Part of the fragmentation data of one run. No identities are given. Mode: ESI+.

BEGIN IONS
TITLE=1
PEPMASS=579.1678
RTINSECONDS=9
73.048 4
121.032 5
147.068 29
221.086 6
248.993 5
265.028 18
280.161 7
281.051 100
281.099 11
301.142 31
326.958 28
326.978 4
341.030 9
415.019 7
415.033 4
503.112 35
519.130 7
519.175 22
END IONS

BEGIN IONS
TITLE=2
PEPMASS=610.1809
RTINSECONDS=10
147.068 3
207.032 4
221.082 18
266.999 25
281.052 18
326.978 4
355.072 100
371.100 5
384.955 3
400.988 10
610.185 60
END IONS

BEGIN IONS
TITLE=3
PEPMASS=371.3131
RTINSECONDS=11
73.049 29
101.062 4
133.017 10
206.995 12
248.986 13
250.967 71
252.160 8
265.025 12
267.000 100
281.054 12
285.012 10
355.072 67
END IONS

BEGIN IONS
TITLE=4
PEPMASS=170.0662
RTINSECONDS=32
65.984 3
66.021 11
68.984 100
69.984 5
83.011 17
85.026 5
86.994 23
92.052 10
93.059 13
110.008 15
111.029 4
111.038 3
129.015 4
129.040 5
END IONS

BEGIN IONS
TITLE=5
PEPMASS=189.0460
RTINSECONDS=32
56.052 4
65.985 10
68.984 100
69.024 5
69.070 4
69.984 5
70.981 4
77.038 5
79.054 3
83.010 69
84.081 12
85.026 35
86.994 39
87.971 6
91.054 5
100.037 4
101.023 8
105.075 7
105.979 4
111.017 4
119.085 3
125.011 3
129.015 48
129.066 6
129.998 4
133.105 5
141.069 3
143.043 12
END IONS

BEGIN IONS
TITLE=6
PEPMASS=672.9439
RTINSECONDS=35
158.967 9
164.921 9
177.067 3
191.075 13
191.084 8
216.921 28
226.952 23
232.912 4
290.867 5
306.858 4
332.837 11
333.006 100
342.859 6
343.041 4
352.896 7
400.826 14
400.999 72
410.855 12
410.879 5
422.981 4
468.982 42
469.017 6
500.794 4
536.804 8
536.972 46
604.794 7
604.961 41
652.757 4
END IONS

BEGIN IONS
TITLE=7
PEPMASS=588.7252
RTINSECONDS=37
80.948 25
82.941 22
90.978 18
98.922 31
158.961 28
158.973 22
177.071 15
198.864 56
206.893 53
208.890 58
210.890 20
216.922 100
218.919 82
221.023 24
224.871 16
256.824 85
258.816 18
266.844 49
266.864 18
276.783 18
326.798 25
334.826 20
384.763 32
392.788 24
394.796 84
402.838 67
452.720 47
520.737 34
END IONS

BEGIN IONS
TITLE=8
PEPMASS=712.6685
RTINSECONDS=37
191.038 35
196.860 31
198.858 26
206.892 38
216.922 100
218.920 46
222.868 24
232.896 23
241.021 21
256.819 41
264.859 22
272.791 30
372.740 42
382.775 36
392.803 95
450.767 50
458.693 56
460.785 54
468.727 25
468.817 25
508.690 39
508.725 36
518.740 47
576.697 61
576.723 25
586.638 28
644.591 58
644.687 81
END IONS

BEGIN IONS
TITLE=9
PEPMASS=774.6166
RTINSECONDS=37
191.040 26
203.052 29
206.897 29
208.890 26
256.833 24
270.795 36
274.796 31
384.766 25
386.748 29
394.783 66
438.721 26
450.736 36
454.700 36
468.715 27
502.692 43
510.715 38
512.712 36
520.736 24
522.686 39
522.731 39
540.771 24
580.672 30
580.726 30
586.642 36
638.654 69
646.671 48
648.682 32
706.628 100
END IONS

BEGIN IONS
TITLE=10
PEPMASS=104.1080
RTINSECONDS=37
58.068 100
59.076 6
60.084 50
104.108 34
END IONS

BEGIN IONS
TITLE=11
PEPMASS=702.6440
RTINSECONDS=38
196.861 29
198.861 21
206.894 53
208.890 39
216.923 100
218.919 36
254.821 65
256.820 58
266.844 45
285.985 20
322.803 22
324.810 20
372.738 25
380.778 24
382.768 67
392.792 66
394.803 24
402.830 19
430.705 49
440.725 69
450.763 36
498.684 19
508.712 46
518.748 28
566.661 38
576.703 41
634.657 55
638.661 21
END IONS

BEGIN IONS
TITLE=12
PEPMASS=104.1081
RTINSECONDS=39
58.068 100
59.075 6
60.084 42
104.108 27
END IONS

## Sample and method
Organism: Homo sapiens
Instrument: Q-Tof Premier
Study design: Serum metabolomics of human samples analysed by LC-MS on a Q-Tof Premier.
Sample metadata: material: serum; method: Q-Tof Premier
Study: serum metabolomics
